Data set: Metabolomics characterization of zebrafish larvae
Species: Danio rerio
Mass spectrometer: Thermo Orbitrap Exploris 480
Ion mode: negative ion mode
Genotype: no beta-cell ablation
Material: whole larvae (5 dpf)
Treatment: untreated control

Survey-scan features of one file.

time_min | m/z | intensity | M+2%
1.62 | 149.995 | 5.5e4 | -
1.63 | 88.004 | 4.4e5 | -
1.64 | 279.039 | 6.2e4 | -
1.64 | 118.927 | 5.8e4 | -
1.67 | 95.025 | 2.5e5 | -
1.68 | 115.921 | 9.3e4 | -
1.68 | 277.060 | 5.5e4 | -
1.69 | 171.027 | 1.4e5 | -
1.69 | 77.015 | 7.5e4 | -
1.69 | 145.973 | 6.4e4 | -
1.69 | 210.932 | 5.5e4 | -
1.70 | 208.935 | 1.2e5 | -
1.70 | 118.927 | 6.4e4 | -
1.73 | 830.611 | 1.1e5 | -
1.74 | 137.986 | 7.5e4 | -
1.75 | 88.004 | 5.0e5 | -
1.75 | 744.555 | 8.2e4 | -
1.76 | 298.943 | 2.9e5 | -
1.76 | 332.174 | 1.2e5 | -
1.76 | 103.015 | 8.5e4 | -
1.78 | 117.042 | 1.5e5 | -
1.79 | 426.055 | 3.5e5 | -
1.79 | 463.050 | 3.3e5 | -
1.79 | 104.043 | 2.1e5 | -
1.80 | 440.070 | 6.0e5 | -
1.80 | 140.986 | 5.2e5 | -
1.80 | 829.608 | 2.7e5 | -
1.80 | 165.023 | 1.6e5 | -
1.80 | 276.960 | 1.5e5 | -
1.80 | 102.020 | 1.2e5 | -
1.80 | 101.024 | 1.1e5 | -
1.80 | 217.072 | 7.1e4 | -
1.81 | 79.030 | 5.6e5 | -
1.81 | 104.025 | 5.1e5 | -
1.81 | 210.064 | 4.2e5 | -
1.81 | 417.998 | 1.2e5 | -
1.81 | 199.996 | 1.1e5 | -
1.82 | 321.211 | 4.6e5 | -
1.82 | 109.986 | 1.8e5 | -
1.82 | 489.277 | 1.3e5 | -
1.83 | 363.023 | 6.3e5 | -
1.83 | 203.057 | 5.9e5 | -
1.83 | 196.049 | 5.1e5 | -
1.83 | 279.164 | 4.7e5 | -
1.83 | 525.325 | 2.9e5 | -
1.83 | 183.013 | 2.0e5 | -
1.83 | 301.112 | 1.9e5 | -
1.83 | 124.002 | 1.8e5 | -
1.83 | 481.299 | 1.7e5 | -
1.83 | 591.340 | 1.7e5 | -
1.83 | 577.324 | 1.4e5 | -
1.85 | 245.049 | 1.8e5 | -
1.85 | 98.949 | 1.7e5 | -
1.85 | 310.947 | 1.4e5 | -
1.85 | 497.167 | 1.3e5 | -
1.85 | 266.588 | 1.3e5 | -
1.86 | 88.004 | 6.3e5 | -
1.86 | 623.344 | 4.9e5 | -
1.86 | 212.979 | 3.2e5 | -
1.86 | 209.085 | 2.5e5 | -
1.86 | 609.329 | 2.4e5 | -
1.86 | 393.172 | 1.6e5 | -
1.86 | 255.088 | 1.5e5 | -
1.86 | 349.241 | 1.4e5 | -
1.86 | 328.921 | 1.2e5 | -
1.86 | 94.005 | 1.1e5 | -
1.87 | 323.169 | 5.7e5 | -
1.87 | 283.110 | 5.5e5 | -
1.87 | 309.153 | 5.4e5 | -
1.87 | 637.360 | 5.1e5 | -
1.87 | 279.127 | 4.5e5 | -
1.87 | 283.138 | 4.2e5 | -
1.87 | 241.072 | 3.9e5 | -
1.87 | 441.253 | 3.5e5 | -
1.87 | 425.258 | 3.5e5 | -
1.87 | 189.041 | 3.3e5 | -
1.87 | 295.138 | 3.3e5 | -
1.87 | 168.989 | 3.1e5 | -
1.87 | 651.376 | 3.0e5 | -
1.87 | 316.040 | 3.0e5 | -
1.87 | 379.156 | 2.4e5 | -
1.87 | 179.883 | 1.7e5 | -
1.87 | 379.061 | 1.6e5 | -
1.87 | 77.793 | 1.6e5 | -
1.87 | 269.122 | 1.5e5 | -
1.87 | 294.065 | 1.3e5 | -
1.87 | 337.185 | 1.2e5 | -
1.87 | 250.959 | 1.1e5 | -
1.87 | 249.078 | 1.0e5 | -
1.88 | 307.159 | 2.6e5 | -
1.88 | 485.281 | 2.3e5 | -
1.88 | 305.024 | 1.8e5 | -
1.88 | 469.284 | 1.7e5 | -
1.88 | 495.279 | 1.2e5 | -
1.88 | 269.085 | 9.4e4 | -
1.89 | 495.315 | 6.3e5 | -
1.89 | 227.997 | 5.1e5 | -
1.89 | 292.029 | 4.4e5 | -
1.89 | 355.195 | 4.0e5 | -
1.89 | 281.143 | 3.6e5 | -
1.89 | 436.252 | 2.1e5 | -
1.89 | 307.040 | 1.7e5 | -
1.89 | 172.991 | 1.4e5 | -
1.89 | 666.086 | 1.4e5 | -
1.89 | 80.002 | 1.3e5 | -
1.89 | 321.174 | 8.0e4 | -
1.90 | 311.132 | 6.5e5 | -
1.90 | 841.530 | 2.2e5 | -
1.90 | 255.070 | 1.5e5 | -
1.92 | 93.021 | 1.6e5 | -
1.92 | 218.062 | 9.0e4 | -
1.93 | 236.096 | 4.5e5 | -
1.93 | 511.274 | 3.6e5 | -
1.93 | 410.238 | 2.9e5 | -
1.93 | 374.237 | 2.9e5 | -
1.93 | 499.310 | 2.3e5 | -
1.93 | 146.908 | 2.2e5 | -
1.93 | 524.305 | 1.8e5 | -
1.93 | 277.182 | 1.6e5 | -
1.93 | 211.054 | 1.4e5 | -
1.93 | 155.906 | 1.1e5 | -
1.93 | 402.268 | 1.0e5 | -
1.93 | 148.907 | 8.8e4 | -
1.93 | 106.986 | 8.6e4 | -
1.94 | 178.880 | 6.5e5 | -
1.94 | 390.268 | 5.8e5 | -
1.94 | 382.206 | 4.3e5 | -
1.94 | 253.112 | 2.9e5 | -
1.94 | 384.222 | 2.5e5 | -
1.94 | 158.901 | 2.3e5 | -
1.94 | 394.170 | 2.2e5 | -
1.94 | 378.175 | 2.2e5 | -
1.94 | 416.284 | 1.7e5 | -
1.94 | 392.154 | 1.6e5 | -
1.94 | 428.963 | 1.5e5 | -
1.94 | 321.220 | 1.4e5 | -
1.94 | 266.024 | 1.4e5 | -
1.94 | 406.206 | 1.3e5 | -
1.94 | 249.152 | 1.3e5 | -
1.94 | 404.284 | 1.0e5 | -
1.94 | 301.072 | 7.9e4 | -
1.94 | 115.040 | 7.7e4 | -
1.95 | 352.135 | 6.0e5 | 31
1.95 | 213.964 | 3.8e5 | -
1.95 | 380.190 | 3.0e5 | -
1.95 | 180.879 | 2.9e5 | -
1.95 | 241.054 | 1.2e5 | -
1.95 | 396.185 | 9.4e4 | -
1.95 | 252.572 | 9.3e4 | -
1.95 | 368.190 | 7.6e4 | -
1.96 | 323.150 | 3.6e5 | -
1.96 | 512.332 | 1.3e5 | -
1.96 | 793.529 | 1.2e5 | -
1.96 | 372.222 | 9.7e4 | -
1.97 | 269.131 | 4.5e5 | -
1.97 | 302.034 | 3.9e5 | -
1.97 | 352.158 | 2.9e5 | -
1.97 | 279.160 | 2.6e5 | -
1.97 | 323.187 | 1.8e5 | -
1.97 | 366.138 | 1.4e5 | -
1.97 | 452.247 | 1.3e5 | -
1.97 | 418.263 | 1.3e5 | -
1.97 | 160.893 | 1.2e5 | -
1.97 | 285.207 | 1.1e5 | -
1.97 | 384.185 | 8.0e4 | -
1.97 | 368.154 | 6.0e4 | -
1.97 | 460.310 | 5.7e4 | -
1.99 | 340.122 | 5.1e5 | -
1.99 | 326.143 | 4.6e5 | -
1.99 | 769.529 | 4.2e5 | 15
1.99 | 513.289 | 3.6e5 | -
1.99 | 450.232 | 2.9e5 | -
1.99 | 316.159 | 2.6e5 | -
1.99 | 390.232 | 2.6e5 | -
1.99 | 434.294 | 2.4e5 | -
1.99 | 428.247 | 1.7e5 | -
1.99 | 342.138 | 1.5e5 | -
1.99 | 255.124 | 1.5e5 | -
1.99 | 432.279 | 1.4e5 | -
1.99 | 350.175 | 1.3e5 | -
1.99 | 351.221 | 1.3e5 | -
1.99 | 237.113 | 1.2e5 | -
1.99 | 369.174 | 1.2e5 | -
1.99 | 420.279 | 9.8e4 | -
1.99 | 406.100 | 8.5e4 | -
1.99 | 242.855 | 8.4e4 | -
1.99 | 267.196 | 7.8e4 | -
1.99 | 341.270 | 7.5e4 | -
1.99 | 371.189 | 7.2e4 | -
1.99 | 411.181 | 6.9e4 | -
1.99 | 446.295 | 6.8e4 | -
1.99 | 529.321 | 6.5e4 | -
1.99 | 121.016 | 6.3e4 | -
2.00 | 426.232 | 2.1e5 | -
2.00 | 349.061 | 2.1e5 | -
2.00 | 458.222 | 1.9e5 | -
2.00 | 199.044 | 6.1e4 | -
2.01 | 454.227 | 4.6e5 | -
2.01 | 424.216 | 4.2e5 | -
2.01 | 249.032 | 3.1e5 | -
2.01 | 404.248 | 3.1e5 | -
2.01 | 257.176 | 2.6e5 | -
2.01 | 795.544 | 2.3e5 | -
2.01 | 406.263 | 2.2e5 | -
2.01 | 490.296 | 1.8e5 | -
2.01 | 314.143 | 1.7e5 | -
2.01 | 360.128 | 1.4e5 | -
2.01 | 378.102 | 1.4e5 | -
2.01 | 227.038 | 1.2e5 | -
2.01 | 277.145 | 1.1e5 | -
2.01 | 444.314 | 7.5e4 | -
2.01 | 327.218 | 6.6e4 | -
2.01 | 580.268 | 6.5e4 | -
2.01 | 172.958 | 6.2e4 | -
2.02 | 316.122 | 6.2e5 | -
2.02 | 227.830 | 2.2e5 | -
2.02 | 247.810 | 1.8e5 | -
2.02 | 379.155 | 1.7e5 | -
2.02 | 398.201 | 1.6e5 | -
2.02 | 402.232 | 1.0e5 | -
2.02 | 249.808 | 9.9e4 | -
2.02 | 337.740 | 9.3e4 | -
2.02 | 224.836 | 8.8e4 | -
2.02 | 283.155 | 7.5e4 | -
2.02 | 443.644 | 6.7e4 | -
2.02 | 245.804 | 6.1e4 | -
2.03 | 213.012 | 5.4e5 | -
2.03 | 355.158 | 4.7e5 | -
2.03 | 314.107 | 4.4e5 | -
2.03 | 318.737 | 2.7e5 | -
2.03 | 362.201 | 2.5e5 | -
2.03 | 590.388 | 1.0e5 | -
2.03 | 188.986 | 9.1e4 | -
2.03 | 297.137 | 8.4e4 | -
2.03 | 193.091 | 8.2e4 | -
2.03 | 392.084 | 6.7e4 | -
2.04 | 357.174 | 6.0e5 | 6
2.04 | 325.166 | 3.4e5 | -
2.04 | 213.022 | 2.6e5 | -
2.04 | 426.196 | 2.4e5 | -
2.04 | 230.013 | 1.7e5 | -
2.04 | 295.122 | 1.5e5 | -
2.04 | 375.564 | 1.3e5 | -
2.04 | 247.028 | 1.0e5 | -
2.04 | 868.518 | 8.8e4 | -
2.04 | 211.098 | 6.0e4 | -
2.06 | 376.566 | 6.1e5 | -
2.06 | 378.232 | 5.6e5 | -
2.06 | 288.128 | 4.5e5 | -
2.06 | 376.065 | 3.6e5 | -
2.06 | 392.248 | 3.2e5 | -
2.06 | 427.031 | 8.4e4 | -
2.06 | 343.139 | 6.6e4 | -
2.07 | 376.216 | 4.0e5 | -
2.07 | 312.091 | 1.9e5 | -
2.07 | 349.939 | 1.3e5 | -
2.07 | 501.289 | 1.0e5 | -
2.07 | 181.992 | 7.8e4 | -
2.07 | 185.118 | 6.7e4 | -
2.07 | 137.986 | 6.5e4 | -
2.07 | 194.989 | 5.5e4 | -
2.08 | 416.175 | 1.9e5 | -
2.08 | 79.956 | 9.7e4 | -
2.09 | 302.107 | 4.8e5 | -
2.09 | 362.090 | 3.5e5 | -
2.09 | 442.227 | 3.4e5 | -
2.09 | 273.186 | 3.0e5 | -
2.09 | 314.939 | 2.3e5 | -
2.09 | 361.588 | 1.7e5 | -
2.09 | 271.101 | 1.7e5 | -
2.09 | 298.112 | 1.5e5 | -
2.09 | 468.243 | 1.5e5 | -
2.09 | 126.031 | 1.4e5 | -
2.09 | 284.096 | 1.4e5 | -
2.09 | 229.181 | 1.1e5 | -
2.09 | 121.016 | 9.4e4 | -
2.09 | 434.257 | 9.1e4 | -
2.09 | 230.578 | 8.8e4 | -
2.09 | 832.607 | 7.8e4 | -
2.09 | 188.952 | 7.6e4 | -
2.09 | 195.030 | 7.2e4 | -
2.09 | 150.042 | 6.4e4 | -
2.09 | 203.056 | 6.2e4 | -
2.09 | 412.180 | 5.6e4 | -
2.10 | 343.158 | 6.2e5 | -
2.10 | 474.217 | 5.9e5 | -
2.10 | 372.185 | 4.9e5 | -
2.10 | 272.096 | 4.4e5 | -
2.10 | 370.169 | 3.5e5 | -
2.10 | 343.086 | 3.3e5 | -
2.10 | 326.122 | 3.0e5 | -
2.10 | 374.201 | 2.8e5 | -
2.10 | 255.033 | 1.6e5 | -
2.10 | 517.307 | 1.2e5 | -
2.10 | 797.559 | 1.2e5 | -
2.10 | 241.087 | 1.2e5 | -
2.10 | 305.125 | 1.2e5 | -
2.10 | 158.939 | 9.4e4 | -
2.10 | 159.894 | 8.6e4 | -
2.10 | 470.222 | 8.4e4 | -
2.10 | 229.145 | 8.2e4 | -
2.10 | 655.474 | 7.1e4 | -
2.10 | 81.809 | 6.0e4 | -
2.11 | 231.549 | 6.5e5 | -
2.11 | 364.216 | 5.5e5 | -
2.11 | 195.139 | 3.3e5 | -
2.11 | 423.221 | 2.0e5 | -
2.11 | 332.154 | 1.3e5 | -
2.11 | 312.254 | 1.3e5 | -
2.11 | 367.216 | 1.2e5 | -
2.11 | 260.096 | 1.1e5 | -
2.11 | 518.243 | 9.1e4 | -
2.11 | 464.105 | 9.0e4 | -
2.11 | 283.243 | 8.6e4 | -
2.11 | 395.220 | 8.1e4 | -
2.11 | 466.227 | 7.0e4 | -
2.11 | 234.158 | 6.7e4 | -
2.13 | 254.982 | 6.3e5 | -
2.13 | 449.150 | 4.1e5 | -
2.13 | 224.541 | 2.6e5 | -
2.13 | 341.160 | 2.6e5 | 22
2.13 | 527.269 | 2.5e5 | -
2.13 | 236.078 | 2.1e5 | -
2.13 | 256.029 | 1.8e5 | -
2.13 | 362.106 | 1.7e5 | -
2.13 | 159.066 | 1.5e5 | -
2.13 | 360.185 | 1.4e5 | -
2.13 | 251.093 | 1.3e5 | -
2.13 | 430.190 | 1.0e5 | -
2.13 | 446.258 | 9.0e4 | -
2.13 | 363.207 | 8.5e4 | -
2.13 | 289.181 | 7.0e4 | -
2.14 | 137.024 | 5.0e5 | -
2.14 | 134.047 | 1.4e5 | -
2.14 | 420.243 | 1.0e5 | -
2.14 | 270.081 | 9.2e4 | -
2.14 | 115.076 | 8.2e4 | -
2.14 | 149.994 | 7.1e4 | -
2.14 | 216.854 | 6.1e4 | -
2.15 | 269.140 | 1.5e5 | -
2.15 | 275.202 | 1.4e5 | -
2.15 | 110.000 | 5.8e4 | -
2.16 | 275.165 | 6.0e5 | -
2.16 | 303.233 | 5.3e5 | -
2.16 | 102.010 | 2.5e5 | -
2.16 | 239.108 | 1.3e5 | -
2.16 | 163.113 | 9.4e4 | -
2.16 | 325.275 | 8.7e4 | -
2.16 | 564.187 | 7.4e4 | -
2.16 | 91.004 | 7.1e4 | -
2.17 | 591.390 | 6.4e5 | -
2.17 | 241.217 | 5.2e5 | -
2.17 | 293.211 | 4.7e5 | -
2.17 | 277.217 | 4.5e5 | -
2.17 | 265.181 | 3.2e5 | -
2.17 | 271.933 | 3.1e5 | -
2.17 | 296.096 | 2.7e5 | -
2.17 | 357.149 | 2.6e5 | -
2.17 | 207.103 | 2.5e5 | -
2.17 | 271.155 | 2.2e5 | -
2.17 | 311.259 | 2.2e5 | -
2.17 | 329.143 | 2.1e5 | -
2.17 | 295.134 | 2.1e5 | -
2.17 | 294.081 | 1.9e5 | -
2.17 | 223.134 | 1.8e5 | -
2.17 | 368.131 | 1.8e5 | -
2.17 | 351.204 | 1.7e5 | -
2.17 | 348.149 | 1.7e5 | -
2.17 | 459.296 | 1.7e5 | -
2.17 | 243.197 | 1.6e5 | -
2.17 | 263.165 | 1.5e5 | -
2.17 | 315.233 | 1.5e5 | -
2.17 | 346.133 | 1.5e5 | -
2.17 | 223.570 | 1.4e5 | -
2.17 | 525.252 | 1.4e5 | -
2.17 | 349.188 | 1.2e5 | -
2.17 | 345.022 | 1.2e5 | -
2.17 | 247.170 | 1.1e5 | -
2.17 | 239.202 | 9.8e4 | -
2.17 | 224.804 | 9.6e4 | -
2.17 | 347.173 | 9.5e4 | -
2.17 | 135.042 | 8.6e4 | -
2.17 | 438.195 | 8.3e4 | -
2.17 | 350.037 | 7.3e4 | -
2.18 | 95.025 | 3.5e5 | -
2.18 | 283.228 | 2.8e5 | -
2.18 | 213.186 | 2.6e5 | -
2.18 | 322.239 | 1.9e5 | -
2.18 | 193.160 | 1.6e5 | -
2.18 | 389.091 | 1.5e5 | -
2.18 | 337.188 | 1.2e5 | -
2.18 | 201.113 | 1.1e5 | -
2.18 | 358.169 | 1.1e5 | -
2.18 | 325.238 | 1.1e5 | -
2.18 | 300.012 | 1.0e5 | -
2.18 | 442.190 | 1.0e5 | -
2.18 | 306.252 | 9.6e4 | -
2.18 | 341.270 | 8.7e4 | -
2.20 | 135.895 | 1.7e5 | -
2.20 | 545.316 | 1.5e5 | -
